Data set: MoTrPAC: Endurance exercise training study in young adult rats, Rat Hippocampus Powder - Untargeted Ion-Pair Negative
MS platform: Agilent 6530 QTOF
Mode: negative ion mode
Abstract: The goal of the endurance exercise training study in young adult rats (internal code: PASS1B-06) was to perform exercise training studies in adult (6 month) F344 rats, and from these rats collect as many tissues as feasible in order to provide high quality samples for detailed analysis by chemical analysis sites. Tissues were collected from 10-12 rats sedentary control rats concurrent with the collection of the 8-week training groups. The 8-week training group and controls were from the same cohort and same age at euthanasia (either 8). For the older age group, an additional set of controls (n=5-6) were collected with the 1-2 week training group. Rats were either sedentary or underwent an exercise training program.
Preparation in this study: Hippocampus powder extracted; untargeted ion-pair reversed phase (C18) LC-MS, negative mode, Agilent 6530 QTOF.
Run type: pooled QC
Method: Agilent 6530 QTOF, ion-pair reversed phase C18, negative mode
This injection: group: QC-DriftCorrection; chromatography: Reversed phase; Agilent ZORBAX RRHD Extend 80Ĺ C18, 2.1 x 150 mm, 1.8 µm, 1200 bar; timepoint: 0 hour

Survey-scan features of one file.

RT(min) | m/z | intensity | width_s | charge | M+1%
7.87 | 627.068 | 1.1e3 | 7 | - | -
7.87 | 405.034 | 8.8e2 | 8 | - | -
7.88 | 691.029 | 3.4e3 | 6 | - | -
7.88 | 1009.048 | 2.7e3 | 7 | - | -
7.88 | 509.017 | 2.1e3 | 7 | - | -
7.88 | 1053.007 | 1.9e3 | 7 | - | -
7.88 | 427.015 | 1.8e3 | 7 | - | -
7.88 | 423.964 | 1.5e3 | 7 | - | -
7.88 | 536.989 | 1.4e3 | 9 | - | -
7.88 | 855.010 | 1.4e3 | 5 | - | -
7.88 | 1113.042 | 1.3e3 | 7 | - | -
7.88 | 471.039 | 1.2e3 | 4 | - | -
7.88 | 945.039 | 1.1e3 | 7 | - | -
7.88 | 876.993 | 1.1e3 | 10 | - | -
7.88 | 769.991 | 1.1e3 | 9 | - | -
7.88 | 1135.022 | 1.1e3 | 5 | - | -
7.88 | 745.029 | 1.0e3 | 6 | - | -
7.88 | 690.017 | 9.4e2 | 8 | - | -
7.90 | 408.007 | 4.2e3 | 7 | 1 | 20
7.90 | 754.024 | 3.4e3 | 8 | 1 | 28
7.90 | 1100.050 | 1.8e3 | 6 | 1 | 56
7.90 | 946.007 | 1.6e3 | 8 | - | -
7.90 | 492.983 | 1.6e3 | 6 | - | -
7.90 | 503.000 | 1.4e3 | 7 | - | -
7.90 | 1036.030 | 9.3e2 | 7 | 1 | 97
7.92 | 429.990 | 1.2e3 | 9 | - | -
7.95 | 1032.028 | 2.0e3 | 9 | - | -
7.95 | 1010.045 | 1.3e3 | 9 | - | -
7.98 | 1125.028 | 9.5e2 | 7 | - | -
8.00 | 733.032 | 3.5e3 | 6 | - | -
8.00 | 917.017 | 1.4e3 | 6 | - | -
8.02 | 918.056 | 1.6e3 | 10 | - | -
8.02 | 1077.073 | 1.5e3 | 7 | - | -
8.03 | 713.103 | 1.2e3 | 10 | - | -
8.03 | 608.073 | 9.9e2 | 4 | - | -
8.03 | 1094.111 | 9.9e2 | 8 | - | -
8.03 | 445.015 | 9.2e2 | 8 | - | -
8.05 | 1097.142 | 3.3e3 | 4 | - | -
8.05 | 717.069 | 2.4e3 | 5 | 1 | 33
8.05 | 1080.667 | 2.4e3 | 3 | - | -
8.05 | 910.122 | 1.8e3 | 4 | - | -
8.05 | 1119.124 | 1.8e3 | 6 | - | -
8.05 | 917.080 | 1.5e3 | 4 | - | -
8.05 | 811.039 | 1.5e3 | 9 | - | -
8.05 | 1113.147 | 1.4e3 | 5 | - | -
8.05 | 917.632 | 1.4e3 | 5 | - | -
8.05 | 770.072 | 1.4e3 | 7 | - | -
8.05 | 542.022 | 1.2e3 | 7 | - | -
8.05 | 1114.127 | 1.1e3 | 4 | - | -
8.05 | 461.976 | 1.1e3 | 7 | - | -
8.05 | 1087.099 | 9.4e2 | 6 | - | -
8.05 | 1155.097 | 9.1e2 | 7 | - | -
8.07 | 1126.117 | 2.5e3 | 5 | 1 | 46
8.07 | 826.050 | 1.9e3 | 8 | 1 | 32
8.07 | 432.018 | 1.4e3 | 7 | - | -
8.07 | 918.123 | 1.3e3 | 4 | 2 | 76
8.07 | 854.050 | 1.3e3 | 6 | - | -
8.07 | 791.052 | 1.2e3 | 9 | - | -
8.07 | 830.055 | 1.1e3 | 7 | - | -
8.07 | 845.064 | 1.0e3 | 7 | - | -
8.07 | 623.081 | 1.0e3 | 5 | - | -
8.07 | 469.013 | 9.7e2 | 8 | - | -
8.07 | 916.277 | 9.4e2 | 7 | - | -
8.08 | 817.057 | 3.5e3 | 8 | 1 | 46
8.08 | 1139.101 | 2.0e3 | 7 | - | -
8.08 | 848.042 | 1.9e3 | 7 | - | -
8.08 | 384.032 | 1.8e3 | 6 | - | -
8.08 | 1148.102 | 1.5e3 | 7 | 1 | 62
8.08 | 911.026 | 1.3e3 | 9 | - | -
8.08 | 839.034 | 9.7e2 | 6 | - | -
8.10 | 867.049 | 1.5e3 | 10 | - | -
8.12 | 699.073 | 1.8e3 | 8 | - | -
8.12 | 917.045 | 1.6e3 | 5 | - | -
8.12 | 1154.109 | 1.5e3 | 7 | - | -
8.12 | 902.036 | 1.2e3 | 8 | - | -
8.13 | 1040.044 | 1.1e3 | 8 | - | -
8.22 | 463.011 | 1.2e3 | 21 | - | -
8.25 | 161.914 | 1.1e3 | 13 | - | -
8.35 | 116.928 | 1.4e3 | 5 | - | -
8.35 | 130.944 | 1.3e3 | 15 | - | -
8.35 | 505.001 | 1.2e3 | 12 | - | -
8.37 | 658.260 | 1.1e3 | 9 | - | -
8.40 | 1051.945 | 9.2e2 | 11 | - | -
8.42 | 61.989 | 2.9e3 | 22 | - | -
8.42 | 611.143 | 8.7e2 | 21 | - | -
8.43 | 473.261 | 1.4e3 | 4 | - | -
8.47 | 526.029 | 3.4e3 | 5 | - | -
8.48 | 1081.140 | 4.0e3 | 12 | - | -
8.48 | 450.041 | 3.7e3 | 15 | - | -
8.48 | 1101.120 | 3.2e3 | 4 | - | -
8.48 | 368.039 | 2.4e3 | 13 | - | -
8.48 | 432.036 | 2.0e3 | 13 | - | -
8.48 | 1095.135 | 1.2e3 | 7 | - | -
8.48 | 1074.659 | 1.1e3 | 10 | - | -
8.50 | 1065.170 | 4.2e3 | 11 | - | -
8.50 | 1056.187 | 3.7e3 | 11 | 1 | 37
8.50 | 738.085 | 2.3e3 | 13 | - | -
8.50 | 1084.651 | 2.3e3 | 4 | - | -
8.50 | 1097.103 | 2.2e3 | 9 | 1 | 88
8.50 | 670.092 | 1.6e3 | 12 | - | -
8.50 | 666.101 | 1.5e3 | 9 | - | -
8.50 | 103.676 | 1.3e3 | 6 | - | -
8.50 | 897.118 | 1.1e3 | 11 | - | -
8.50 | 127.431 | 1.1e3 | 6 | - | -
8.50 | 889.635 | 1.1e3 | 8 | - | -
8.50 | 126.473 | 1.1e3 | 6 | - | -
8.50 | 507.021 | 1.0e3 | 12 | - | -
8.50 | 64.693 | 9.3e2 | 7 | - | -
8.50 | 1035.148 | 9.0e2 | 9 | - | -
8.52 | 61.062 | 3.2e3 | 7 | - | -
8.52 | 61.696 | 2.7e3 | 7 | - | -
8.52 | 59.802 | 2.6e3 | 7 | - | -
8.52 | 124.244 | 2.3e3 | 6 | - | -
8.52 | 89.745 | 2.1e3 | 6 | - | -
8.52 | 80.624 | 2.1e3 | 5 | - | -
8.52 | 63.373 | 1.8e3 | 8 | - | -
8.52 | 885.625 | 1.7e3 | 7 | 2 | 69
8.52 | 102.173 | 1.6e3 | 6 | - | -
8.52 | 1063.668 | 1.6e3 | 10 | - | -
8.52 | 81.871 | 1.6e3 | 6 | - | -
8.52 | 79.385 | 1.5e3 | 5 | - | -
8.52 | 60.747 | 1.5e3 | 7 | - | -
8.52 | 91.887 | 1.5e3 | 7 | - | -
8.52 | 62.016 | 1.4e3 | 5 | - | -
8.52 | 62.175 | 1.4e3 | 7 | - | -
8.52 | 63.507 | 1.3e3 | 8 | - | -
8.52 | 75.136 | 1.3e3 | 8 | - | -
8.52 | 102.238 | 1.3e3 | 7 | - | -
8.52 | 90.860 | 1.3e3 | 4 | - | -
8.52 | 125.729 | 1.2e3 | 5 | - | -
8.52 | 710.124 | 1.2e3 | 10 | - | -
8.52 | 83.185 | 1.2e3 | 6 | - | -
8.52 | 108.780 | 1.1e3 | 6 | - | -
8.52 | 60.198 | 9.2e2 | 4 | - | -
8.52 | 82.766 | 8.9e2 | 6 | - | -
8.53 | 59.881 | 3.6e3 | 7 | - | -
8.53 | 1059.158 | 3.1e3 | 8 | 2 | 77
8.53 | 61.115 | 3.1e3 | 7 | - | -
8.53 | 60.010 | 3.0e3 | 6 | - | -
8.53 | 60.117 | 2.7e3 | 6 | - | -
8.53 | 60.039 | 2.4e3 | 6 | - | -
8.53 | 59.853 | 2.1e3 | 6 | - | -
8.53 | 79.269 | 2.0e3 | 5 | - | -
8.53 | 707.136 | 2.0e3 | 9 | - | -
8.53 | 61.856 | 1.9e3 | 9 | - | -
8.53 | 81.929 | 1.8e3 | 9 | - | -
8.53 | 80.507 | 1.7e3 | 7 | - | -
8.53 | 100.807 | 1.7e3 | 4 | - | -
8.53 | 89.835 | 1.6e3 | 6 | - | -
8.53 | 91.794 | 1.6e3 | 6 | - | -
8.53 | 89.650 | 1.6e3 | 6 | - | -
8.53 | 61.538 | 1.6e3 | 7 | - | -
8.53 | 80.686 | 1.6e3 | 4 | - | -
8.53 | 79.149 | 1.5e3 | 5 | - | -
8.53 | 60.826 | 1.5e3 | 6 | - | -
8.53 | 91.701 | 1.4e3 | 5 | - | -
8.53 | 107.529 | 1.4e3 | 5 | - | -
8.53 | 62.438 | 1.3e3 | 6 | - | -
8.53 | 103.546 | 1.3e3 | 5 | - | -
8.53 | 61.961 | 1.2e3 | 5 | - | -
8.53 | 60.954 | 1.2e3 | 6 | - | -
8.53 | 80.387 | 1.1e3 | 8 | - | -
8.53 | 102.303 | 1.1e3 | 5 | - | -
8.53 | 125.303 | 1.1e3 | 4 | - | -
8.53 | 100.614 | 1.1e3 | 7 | - | -
8.53 | 81.754 | 1.0e3 | 6 | - | -
8.55 | 63.294 | 2.5e3 | 8 | - | -
8.55 | 61.776 | 2.0e3 | 7 | - | -
8.55 | 61.221 | 2.0e3 | 6 | - | -
8.55 | 78.961 | 2.0e3 | 8 | - | -
8.55 | 61.010 | 1.8e3 | 4 | - | -
8.55 | 62.334 | 1.8e3 | 7 | - | -
8.55 | 586.050 | 1.5e3 | 15 | - | -
8.55 | 52.928 | 1.5e3 | 7 | - | -
8.55 | 62.386 | 1.3e3 | 7 | - | -
8.55 | 1054.196 | 1.3e3 | 7 | - | -
8.55 | 63.346 | 1.1e3 | 7 | - | -
8.55 | 60.905 | 1.1e3 | 5 | - | -
8.55 | 793.084 | 9.1e2 | 10 | - | -
8.55 | 61.905 | 8.7e2 | 5 | - | -
8.57 | 1096.103 | 3.7e3 | 11 | - | -
8.57 | 1070.148 | 3.7e3 | 9 | 2 | 80
8.57 | 1160.139 | 3.4e3 | 11 | 1 | 43
8.57 | 63.454 | 3.2e3 | 9 | - | -
8.57 | 62.281 | 2.1e3 | 7 | - | -
8.57 | 1077.181 | 1.7e3 | 10 | - | -
8.57 | 81.811 | 1.7e3 | 7 | - | -
8.57 | 52.855 | 1.6e3 | 11 | - | -
8.57 | 63.616 | 1.6e3 | 8 | - | -
8.57 | 793.045 | 1.5e3 | 12 | - | -
8.57 | 81.992 | 1.4e3 | 5 | - | -
8.57 | 65.233 | 1.3e3 | 9 | - | -
8.57 | 63.535 | 1.3e3 | 9 | - | -
8.57 | 51.228 | 1.3e3 | 7 | - | -
8.57 | 749.038 | 1.2e3 | 11 | - | -
8.57 | 65.396 | 1.1e3 | 7 | - | -
8.57 | 62.493 | 1.1e3 | 8 | - | -
8.57 | 65.072 | 1.0e3 | 7 | - | -
8.57 | 91.607 | 9.1e2 | 4 | - | -
8.58 | 444.029 | 4.2e3 | 13 | 1 | 31
